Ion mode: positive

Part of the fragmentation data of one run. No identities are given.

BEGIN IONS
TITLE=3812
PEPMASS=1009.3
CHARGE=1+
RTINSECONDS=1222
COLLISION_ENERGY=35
416.5 43
468.2 22
501.2 33
521.7 9
771.2 16
817.2 14
991.6 100
END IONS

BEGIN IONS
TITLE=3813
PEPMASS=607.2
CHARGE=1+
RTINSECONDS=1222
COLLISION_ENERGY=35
363.3 10
395.2 100
396.3 4
524.1 3
526.2 3
575.1 3
END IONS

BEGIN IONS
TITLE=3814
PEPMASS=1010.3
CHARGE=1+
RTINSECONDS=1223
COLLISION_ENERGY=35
311.5 12
392.5 16
501.4 13
509.0 14
573.8 59
617.7 39
699.8 18
802.2 24
837.5 15
855.1 16
879.4 30
908.0 15
926.9 8
991.4 8
992.1 17
992.9 100
END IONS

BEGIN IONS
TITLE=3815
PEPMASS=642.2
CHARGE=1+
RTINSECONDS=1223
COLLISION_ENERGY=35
191.3 14
229.2 13
233.2 11
236.2 14
302.3 9
308.2 6
311.3 27
325.1 7
341.3 9
352.7 6
377.3 8
378.6 14
379.3 19
396.9 20
398.3 7
420.4 13
430.4 25
439.0 6
449.0 16
464.2 14
467.0 8
507.7 6
510.1 9
552.8 8
557.9 30
558.8 100
561.0 19
571.1 22
582.3 13
589.1 25
606.2 25
606.9 66
610.5 10
614.2 36
624.1 78
626.4 9
END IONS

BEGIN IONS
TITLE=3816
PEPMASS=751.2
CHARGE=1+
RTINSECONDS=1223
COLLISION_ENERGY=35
219.1 8
279.0 7
291.2 13
311.1 46
315.2 6
321.1 7
323.2 38
325.3 65
335.0 6
347.1 6
365.0 6
373.4 8
377.4 11
391.3 12
399.2 5
401.1 17
405.5 6
412.9 6
415.3 9
417.2 10
419.0 14
462.9 5
473.1 6
491.4 11
505.1 8
522.9 8
541.1 36
554.0 10
559.1 100
571.3 8
607.7 11
620.2 14
662.9 15
723.3 7
732.5 15
733.3 7
END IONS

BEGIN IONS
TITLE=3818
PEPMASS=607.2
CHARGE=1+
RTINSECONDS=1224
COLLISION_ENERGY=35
348.5 2
363.2 10
395.2 100
396.3 3
559.1 2
571.1 2
575.2 5
589.1 2
END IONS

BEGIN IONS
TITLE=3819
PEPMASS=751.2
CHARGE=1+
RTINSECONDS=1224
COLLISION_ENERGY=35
229.1 10
236.1 7
251.1 20
278.9 14
291.1 12
311.2 79
315.1 7
323.3 77
325.2 83
335.2 11
341.1 11
347.0 12
353.2 9
359.0 21
365.0 17
399.2 15
401.1 17
409.0 9
419.2 19
455.3 8
473.1 7
505.1 10
523.1 37
537.3 7
541.0 41
558.5 15
559.1 100
566.0 8
571.1 8
571.9 8
589.0 19
605.9 9
682.8 15
685.0 13
702.9 7
706.9 17
END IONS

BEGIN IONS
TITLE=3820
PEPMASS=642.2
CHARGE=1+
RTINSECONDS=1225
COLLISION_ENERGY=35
191.3 18
195.2 10
231.9 7
302.4 7
311.0 15
341.3 7
353.2 8
371.2 17
378.9 45
412.2 7
429.3 7
430.2 15
430.9 7
435.1 8
447.6 8
448.7 13
480.4 8
496.5 13
521.4 9
556.0 11
557.8 27
558.7 78
559.4 19
560.8 10
582.2 17
588.7 22
596.2 22
598.1 10
605.2 7
606.6 47
608.2 8
609.0 11
609.9 9
613.2 7
614.3 47
624.2 100
END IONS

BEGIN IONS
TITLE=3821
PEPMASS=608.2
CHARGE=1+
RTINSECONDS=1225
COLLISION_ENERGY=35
363.2 9
364.2 3
365.3 2
395.2 100
396.3 42
397.4 3
436.2 3
448.3 10
577.2 3
END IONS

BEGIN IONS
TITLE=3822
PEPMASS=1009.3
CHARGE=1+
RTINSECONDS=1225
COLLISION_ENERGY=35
410.9 31
454.9 16
490.2 43
491.6 41
631.2 27
642.1 48
663.8 28
809.5 18
938.9 100
941.0 21
END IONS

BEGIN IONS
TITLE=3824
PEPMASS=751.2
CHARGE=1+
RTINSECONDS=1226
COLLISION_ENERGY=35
251.1 10
255.5 5
265.2 5
291.0 15
308.3 5
311.2 44
315.3 10
323.2 88
325.1 89
335.2 10
340.6 11
341.4 5
353.2 13
359.4 6
365.1 5
369.3 8
379.1 5
383.0 8
401.0 23
415.4 8
417.0 22
419.2 9
435.2 6
467.1 6
489.1 6
505.2 7
523.2 40
541.1 45
557.3 7
559.1 100
562.5 8
571.2 24
588.7 17
604.0 5
620.4 19
714.3 7
END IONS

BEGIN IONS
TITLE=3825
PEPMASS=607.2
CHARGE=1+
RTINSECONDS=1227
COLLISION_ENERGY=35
363.2 11
395.2 100
396.3 2
553.3 2
575.1 4
589.0 3
591.1 3
END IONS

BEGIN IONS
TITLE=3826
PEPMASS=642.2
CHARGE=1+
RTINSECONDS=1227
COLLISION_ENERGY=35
191.4 14
232.3 6
233.3 11
287.1 11
302.3 10
311.7 8
378.1 7
379.3 16
394.3 5
396.3 5
398.5 15
401.4 5
412.2 6
429.3 7
448.3 8
462.2 4
466.5 5
471.3 8
472.3 9
475.3 6
480.0 28
493.3 7
518.3 6
525.2 6
543.4 17
544.3 4
558.4 54
559.1 40
582.2 8
598.1 4
606.7 55
609.5 6
610.3 6
614.3 37
624.1 100
625.2 8
END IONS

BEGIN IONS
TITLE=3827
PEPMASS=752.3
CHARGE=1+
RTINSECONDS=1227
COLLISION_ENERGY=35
227.4 13
280.4 11
291.5 15
308.2 38
311.2 45
312.2 41
323.0 54
324.3 44
325.0 25
326.2 92
336.3 11
347.2 15
434.2 12
488.0 29
508.2 25
513.8 15
524.3 21
540.9 24
542.0 52
559.4 37
560.1 100
576.1 28
581.4 18
590.1 11
597.3 11
611.6 11
645.2 13
646.7 13
678.8 16
685.2 14
701.3 18
702.3 30
720.2 12
726.5 28
733.6 25
735.6 13
END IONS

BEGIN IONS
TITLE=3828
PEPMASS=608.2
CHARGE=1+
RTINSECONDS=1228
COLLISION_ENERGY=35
195.2 3
265.2 2
363.1 8
364.2 2
365.2 5
395.2 100
396.2 41
397.3 8
436.1 2
446.3 3
448.1 17
575.2 4
577.3 3
591.4 2
593.4 2
END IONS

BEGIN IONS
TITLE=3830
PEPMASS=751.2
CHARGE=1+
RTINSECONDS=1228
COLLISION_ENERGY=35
219.3 8
279.9 9
285.1 12
291.2 22
293.1 13
295.3 17
303.0 9
308.1 16
311.2 66
315.3 14
317.2 8
323.2 92
325.2 65
333.5 18
335.1 14
337.1 9
341.2 22
347.0 10
365.1 21
399.4 11
401.2 16
411.2 10
413.2 13
419.2 12
431.3 7
505.0 17
507.1 11
523.3 14
541.2 29
559.1 100
589.3 15
630.2 9
671.4 11
685.3 15
690.3 11
733.4 11
END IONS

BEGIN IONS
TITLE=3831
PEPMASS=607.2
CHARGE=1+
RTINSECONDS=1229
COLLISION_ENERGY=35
363.1 7
395.2 100
575.3 4
589.0 2
END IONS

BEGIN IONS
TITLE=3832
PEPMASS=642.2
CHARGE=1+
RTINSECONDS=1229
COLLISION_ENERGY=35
233.5 5
243.4 5
293.1 17
299.1 5
303.4 6
347.2 9
359.3 5
365.3 11
370.4 5
379.0 22
380.3 6
397.4 7
399.8 8
429.3 8
430.2 24
436.7 6
446.2 8
466.2 6
471.4 13
480.3 100
536.1 20
553.4 9
554.1 6
558.9 34
560.7 12
571.2 12
588.6 12
603.3 5
605.5 42
606.8 30
609.2 31
610.4 19
614.3 35
624.3 76
625.6 6
633.7 14
END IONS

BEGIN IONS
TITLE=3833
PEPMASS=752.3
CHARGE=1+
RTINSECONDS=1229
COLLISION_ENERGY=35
229.4 25
260.4 26
269.3 23
292.2 21
311.2 31
312.2 28
315.3 16
323.0 36
324.7 34
325.4 24
328.3 16
336.3 23
367.5 26
376.6 41
402.3 34
455.0 32
505.2 18
506.0 59
521.9 54
524.0 73
542.0 49
546.1 19
553.1 44
554.5 30
559.0 15
560.1 100
572.2 24
574.3 65
589.9 44
670.7 35
680.5 25
695.4 15
701.1 69
720.7 56
733.8 33
734.8 65
END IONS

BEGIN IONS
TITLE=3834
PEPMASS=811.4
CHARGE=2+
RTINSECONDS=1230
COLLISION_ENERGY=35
308.2 2
439.1 2
456.3 2
657.6 2
666.2 18
666.9 5
680.3 60
681.0 12
722.9 22
727.8 5
728.5 4
736.8 100
737.5 29
788.3 18
789.1 7
793.7 9
794.5 3
801.9 3
994.4 3
995.5 4
1065.4 4
1066.5 7
1067.6 2
1164.6 8
1165.5 19
1166.4 6
1221.8 2
1222.5 7
1223.6 3
END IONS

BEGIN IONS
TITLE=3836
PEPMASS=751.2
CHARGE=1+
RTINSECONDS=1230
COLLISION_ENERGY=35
253.0 9
291.3 14
303.1 8
311.1 20
313.1 8
323.2 14
325.3 21
335.1 9
391.3 17
401.4 11
447.1 8
454.9 11
462.5 18
505.1 19
541.2 70
547.3 8
553.7 17
559.1 100
575.2 11
589.2 17
619.1 14
631.5 9
640.4 20
661.7 23
691.7 7
695.5 11
706.4 17
707.1 13
719.3 19
729.7 11
730.7 28
731.8 15
733.0 30
734.5 9
738.2 16
741.9 12
END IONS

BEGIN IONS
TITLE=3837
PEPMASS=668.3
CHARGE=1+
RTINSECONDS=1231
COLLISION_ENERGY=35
191.3 16
209.2 38
231.1 10
248.8 12
261.0 7
302.7 6
317.0 6
339.2 7
353.2 17
368.5 7
389.1 36
406.8 19
407.4 6
410.2 6
421.3 10
424.6 34
438.8 19
440.3 12
442.3 8
443.3 7
456.9 33
457.9 6
474.1 21
493.0 6
509.2 10
514.3 7
538.4 7
606.1 12
614.6 8
617.5 6
623.4 16
631.6 11
632.3 17
633.1 100
649.0 8
650.2 51
END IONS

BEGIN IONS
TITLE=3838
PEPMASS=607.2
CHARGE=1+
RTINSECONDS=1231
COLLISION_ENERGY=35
363.2 8
395.2 100
396.2 5
575.2 2
END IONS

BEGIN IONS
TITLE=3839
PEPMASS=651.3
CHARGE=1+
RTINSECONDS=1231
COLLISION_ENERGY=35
227.3 12
251.1 3
388.1 3
388.9 4
397.4 5
399.2 17
407.5 2
415.4 2
420.7 4
424.7 3
425.4 4
431.1 10
443.2 6
457.2 100
475.2 6
485.8 12
487.2 4
522.0 11
536.4 5
552.0 2
554.7 8
557.9 2
575.3 7
582.9 4
584.6 6
601.1 11
605.2 4
607.2 24
615.3 3
619.2 59
621.2 4
630.6 10
631.9 3
633.2 19
638.8 5
641.1 9
END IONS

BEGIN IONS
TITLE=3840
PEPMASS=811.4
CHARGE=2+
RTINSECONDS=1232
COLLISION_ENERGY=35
308.2 3
665.9 7
666.6 11
680.2 59
681.0 15
722.7 13
723.6 4
727.7 4
728.4 4
736.7 100
737.4 28
788.2 16
788.9 9
793.5 10
794.5 3
801.8 2
994.4 4
995.5 3
1065.4 5
1066.5 6
1164.6 14
1165.5 19
1166.5 4
1221.6 5
1222.5 8
1223.6 2
END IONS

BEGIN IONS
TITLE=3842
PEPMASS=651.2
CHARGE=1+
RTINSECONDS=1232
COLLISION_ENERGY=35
279.9 15
341.2 10
366.7 8
374.5 8
399.3 11
413.3 6
425.2 17
431.2 19
441.1 5
443.0 7
445.2 22
452.7 4
457.1 93
475.0 13
489.1 7
494.8 11
519.0 5
522.3 6
527.1 6
536.0 7
537.1 4
545.4 5
554.4 13
557.1 6
559.1 6
561.4 5
575.4 20
578.3 7
580.6 6
587.8 6
598.1 32
607.2 16
619.2 100
633.2 48
639.4 49
641.1 12
END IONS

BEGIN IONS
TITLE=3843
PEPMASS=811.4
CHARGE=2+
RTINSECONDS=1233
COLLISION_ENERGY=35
666.4 18
679.8 11
680.5 47
681.5 3
722.8 11
723.6 5
728.0 7
736.3 12
737.0 100
738.0 4
788.5 23
793.7 7
994.5 2
995.4 3
1065.4 4
1066.4 8
1067.5 2
1164.5 7
1165.5 17
1166.6 5
1221.6 3
1222.6 6
1223.5 3
END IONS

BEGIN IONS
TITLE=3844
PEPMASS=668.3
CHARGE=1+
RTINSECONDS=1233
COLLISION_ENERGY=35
191.1 25
209.2 22
264.4 5
269.4 5
285.3 31
302.9 7
308.1 4
330.4 5
370.9 5
388.8 14
389.4 8
394.0 7
396.0 4
406.8 42
421.0 12
425.0 21
439.1 19
466.9 10
474.0 5
474.9 7
492.1 14
505.8 20
509.4 6
511.0 17
539.7 13
562.5 4
577.1 6
588.3 6
602.1 9
603.8 6
606.2 6
632.8 100
640.0 7
650.3 99
651.2 20
658.6 4
END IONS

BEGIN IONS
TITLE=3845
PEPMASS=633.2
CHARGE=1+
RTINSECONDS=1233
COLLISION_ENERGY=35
209.2 100
300.2 4
327.1 4
339.4 7
373.0 5
381.8 8
387.0 3
413.1 9
451.5 5
455.0 4
457.3 5
458.3 3
481.0 3
482.5 8
489.1 5
498.1 4
501.0 43
512.1 5
530.2 5
538.8 22
540.3 7
543.3 6
546.8 8
565.9 6
569.1 4
571.0 3
584.4 7
597.4 29
600.6 5
605.6 5
606.9 11
610.2 10
614.9 33
618.4 8
621.0 25
622.7 25
END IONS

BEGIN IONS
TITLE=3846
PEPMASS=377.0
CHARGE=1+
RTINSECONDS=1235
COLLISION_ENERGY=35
308.0 40
309.0 100
345.2 3
END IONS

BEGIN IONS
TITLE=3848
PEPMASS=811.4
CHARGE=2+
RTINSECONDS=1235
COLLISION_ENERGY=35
308.3 4
665.9 6
666.6 13
671.7 3
680.2 53
681.0 19
722.3 2
723.0 15
727.9 4
728.5 4
736.7 100
737.5 32
788.5 24
793.6 12
801.9 2
994.5 2
995.5 4
1065.5 5
1066.5 6
1067.5 3
1164.7 12
1165.6 19
1166.5 5
1221.6 4
1222.6 9
END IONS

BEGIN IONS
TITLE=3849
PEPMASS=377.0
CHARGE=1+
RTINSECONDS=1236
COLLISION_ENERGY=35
308.0 34
309.0 100
345.2 3
END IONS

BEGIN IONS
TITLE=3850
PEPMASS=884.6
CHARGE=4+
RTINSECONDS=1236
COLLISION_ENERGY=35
839.4 15
841.0 19
849.7 26
852.2 30
856.3 23
860.7 17
865.8 34
868.9 25
873.2 21
1054.2 16
1063.7 15
1071.7 25
1078.8 14
1082.5 18
1086.6 20
1091.3 18
1092.6 21
1093.6 14
1098.0 16
1099.1 26
1100.4 16
1109.1 23
1111.2 14
1114.6 17
1115.5 19
1121.3 17
1125.0 17
1127.0 18
1127.7 31
1128.4 17
1130.4 100
1131.2 42
1135.7 48
1136.9 51
1141.7 45
1146.8 23
END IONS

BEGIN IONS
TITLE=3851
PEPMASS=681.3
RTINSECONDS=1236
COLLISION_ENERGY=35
240.3 15
307.9 24
320.4 16
321.2 22
355.6 13
357.5 12
372.0 50
372.9 19
374.0 82
391.1 26
437.8 35
461.2 17
494.2 14
499.0 40
505.1 14
524.0 13
532.1 34
534.4 40
543.3 14
547.6 13
551.5 29
552.2 29
556.4 17
558.0 14
577.0 26
593.2 32
598.9 36
606.4 40
620.1 30
626.4 23
635.2 13
648.7 12
650.3 18
663.2 100
664.7 19
671.8 45
END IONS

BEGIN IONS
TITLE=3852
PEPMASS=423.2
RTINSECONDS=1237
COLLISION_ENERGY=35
147.2 2
218.3 3
405.1 100
405.7 24
414.3 63
END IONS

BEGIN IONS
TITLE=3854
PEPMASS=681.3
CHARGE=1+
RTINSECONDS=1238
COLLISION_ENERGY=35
224.2 14
233.2 14
247.3 18
249.4 16
308.2 18
309.1 19
313.2 9
333.3 8
355.3 37
369.3 14
372.0 97
373.1 31
374.1 100
385.2 28
391.2 29
432.3 24
433.4 15
510.8 11
517.4 17
526.1 9
532.3 14
533.3 22
534.3 9
539.2 33
550.7 11
555.8 33
572.5 15
605.7 25
607.4 21
619.2 22
623.2 20
645.1 20
650.2 25
661.7 29
663.2 66
664.3 11
END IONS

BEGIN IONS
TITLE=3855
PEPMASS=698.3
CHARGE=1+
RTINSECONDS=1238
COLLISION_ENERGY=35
233.3 23
295.3 8
316.2 8
325.1 37
342.8 30
360.2 6
403.3 24
404.1 6
416.9 19
423.3 11
424.1 6
427.2 13
432.3 5
463.4 7
493.4 6
494.4 10
499.6 6
501.0 46
518.3 100
519.0 61
523.0 7
531.5 26
535.6 11
540.4 6
565.6 11
566.7 18
583.2 7
605.2 5
609.6 8
623.3 20
634.1 13
641.1 7
662.4 9
663.1 7
677.0 10
680.2 45
END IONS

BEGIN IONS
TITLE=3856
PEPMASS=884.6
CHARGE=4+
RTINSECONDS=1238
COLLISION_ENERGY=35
824.1 25
829.3 24
845.9 24
849.4 60
850.1 22
852.0 54
856.5 62
865.9 70
868.7 24
869.6 24
873.1 22
1054.2 20
1064.1 20
1071.5 53
1076.3 29
1081.0 33
1082.1 23
1086.5 22
1092.7 27
1096.9 20
1097.9 35
1101.5 49
1115.0 30
1118.9 29
1121.5 44
1124.4 36
1126.6 28
1127.7 40
1129.9 45
1130.6 100
1131.3 42
1135.7 56
1136.7 92
1140.6 29
1141.8 73
1146.9 66
END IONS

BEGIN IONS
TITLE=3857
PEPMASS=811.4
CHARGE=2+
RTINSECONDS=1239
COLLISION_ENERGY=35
666.4 21
680.2 52
681.0 17
722.8 8
727.8 4
728.5 3
736.7 100
737.5 32
788.5 25
789.6 2
793.4 7
794.1 6
994.5 3
995.3 3
1065.5 3
1066.5 7
1067.5 2
1164.5 10
1165.5 14
1166.6 7
1221.5 3
1222.5 9
END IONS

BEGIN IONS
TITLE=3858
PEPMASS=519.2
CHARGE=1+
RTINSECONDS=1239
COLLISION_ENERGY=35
189.2 3
191.5 3
205.3 3
209.2 4
214.9 3
233.1 10
251.1 24
269.3 5
274.9 2
289.2 2
307.1 11
314.9 2
325.2 61
343.2 100
344.2 9
347.3 2
352.6 3
357.2 4
366.1 4
367.2 15
370.7 3
385.1 4
391.3 2
407.1 2
427.0 5
433.7 3
437.2 4
438.1 3
447.0 3
471.2 3
483.4 12
497.4 4
501.1 54
END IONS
